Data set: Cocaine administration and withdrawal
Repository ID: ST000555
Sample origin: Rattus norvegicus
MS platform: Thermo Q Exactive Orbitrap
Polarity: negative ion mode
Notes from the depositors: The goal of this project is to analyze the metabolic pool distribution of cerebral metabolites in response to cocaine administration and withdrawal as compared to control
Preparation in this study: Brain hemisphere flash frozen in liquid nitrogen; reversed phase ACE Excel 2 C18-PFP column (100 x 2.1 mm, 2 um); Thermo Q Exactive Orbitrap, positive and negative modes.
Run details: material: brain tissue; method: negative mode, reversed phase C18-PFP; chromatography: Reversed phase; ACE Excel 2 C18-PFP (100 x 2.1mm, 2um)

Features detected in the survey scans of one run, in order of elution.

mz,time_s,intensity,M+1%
273.3,351,4.3e4,14
742.6,351,4.9e4,-
311.3,353,2.8e6,20
901.9,353,1.1e5,-
560.6,353,5.0e4,-
370.4,354,1.1e5,-
400.6,354,7.5e4,-
357.0,354,6.6e4,26
901.2,354,5.9e4,-
636.9,354,4.4e4,-
253.3,355,8.1e5,18
326.9,355,2.0e5,20
370.9,355,1.8e5,27
717.6,355,6.3e4,55
401.0,355,6.1e4,31
283.3,355,2.8e5,19
596.1,355,4.8e4,28
367.3,355,4.6e4,-
582.1,355,4.3e4,46
902.9,356,7.0e4,-
648.6,356,1.6e5,47
337.4,356,4.4e4,29
645.6,356,4.4e4,-
345.3,357,3.6e5,-
760.6,357,5.1e4,-
570.1,357,4.9e4,19
415.2,357,2.6e5,26
445.4,357,2.1e5,42
901.7,357,1.2e5,-
559.5,357,9.0e4,-
432.9,357,6.2e4,19
327.2,357,5.8e4,29
309.3,357,5.5e4,35
634.9,357,5.2e4,50
891.1,357,5.1e4,43
480.3,358,7.6e5,36
279.3,358,2.0e5,-
759.6,358,9.5e4,-
352.7,358,5.6e4,-
661.6,358,6.7e4,61
408.5,359,7.5e4,-
303.2,359,1.8e6,21
391.2,359,1.8e6,27
285.2,359,1.4e6,21
377.0,359,5.8e5,23
420.6,359,5.3e5,20
317.2,359,2.6e5,24
395.5,359,1.5e5,-
299.3,359,1.0e5,33
873.6,359,7.2e4,-
979.2,359,6.4e4,-
409.0,360,2.7e5,37
419.7,360,1.5e5,-
355.4,360,7.8e4,33
91.0,360,4.5e4,-
755.0,360,4.3e4,-
376.4,360,1.3e5,-
901.2,360,5.3e4,-
535.6,360,5.2e4,38
674.7,360,5.8e4,54
346.4,361,1.1e5,-
517.5,361,4.6e4,-
596.0,361,2.7e5,29
564.6,361,6.0e4,-
396.8,362,3.9e5,19
582.1,362,2.5e5,28
352.3,362,5.1e4,-
279.3,362,2.0e6,18
352.9,362,4.3e5,22
325.4,363,7.6e4,-
807.6,363,1.0e5,43
951.3,364,5.3e4,-
782.2,364,5.1e4,31
417.3,365,2.7e5,27
329.3,365,9.9e4,-
402.8,366,5.0e4,-
842.3,366,4.4e4,57
267.3,366,4.4e4,17
868.2,370,7.0e5,51
882.1,370,3.9e5,46
561.6,370,8.8e4,37
951.0,370,4.7e4,-
758.5,370,4.3e4,-
409.4,371,1.8e5,31
867.6,371,1.4e5,-
714.5,371,1.0e5,56
393.3,371,4.7e4,23
305.3,371,1.3e5,27
881.3,371,8.8e4,-
831.5,371,6.4e4,-
833.3,372,7.8e4,-
884.1,372,6.6e4,33
889.9,372,6.0e4,-
973.9,373,5.3e4,40
845.3,373,5.1e4,-
951.8,374,1.2e5,51
833.7,374,5.1e4,35
821.5,375,1.0e5,39
844.3,375,9.2e4,-
400.9,377,4.8e4,-
